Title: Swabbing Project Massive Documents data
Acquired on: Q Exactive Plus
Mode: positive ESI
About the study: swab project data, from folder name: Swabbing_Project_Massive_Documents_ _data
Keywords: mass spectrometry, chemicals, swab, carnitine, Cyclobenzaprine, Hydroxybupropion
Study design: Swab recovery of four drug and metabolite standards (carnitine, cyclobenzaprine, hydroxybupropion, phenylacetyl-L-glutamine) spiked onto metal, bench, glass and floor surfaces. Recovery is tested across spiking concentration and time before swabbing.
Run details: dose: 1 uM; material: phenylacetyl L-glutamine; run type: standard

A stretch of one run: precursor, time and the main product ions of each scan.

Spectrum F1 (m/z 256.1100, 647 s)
120.8818=38 149.0821=46 197.0075=32 214.1090=84 215.1048=100 229.1213=49

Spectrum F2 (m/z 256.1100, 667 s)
56.9538=37 66.9131=49 110.0713=45 147.0666=47 149.0825=51 173.0825=100 173.1070=47 174.0771=42 214.1081=99 215.1037=61 216.1101=46

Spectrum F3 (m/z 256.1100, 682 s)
56.0501=36 68.0497=26 81.0452=42 83.9473=31 110.0718=56 120.0561=53 122.0715=43 135.0670=34 137.0824=38 146.0723=31 149.0826=87 173.0828=67 174.0775=76 175.0991=56 176.0933=45 188.0931=42 194.8556=33 214.1088=57 215.1044=100 216.1120=82 229.1197=49 239.1049=33

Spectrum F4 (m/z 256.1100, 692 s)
52.0692=63 81.0451=78 110.0711=93 137.0829=67 146.9802=59 161.8509=62 173.0823=76 174.0769=91 193.0431=71 202.9581=63 215.1036=100 216.1117=86 229.1208=68
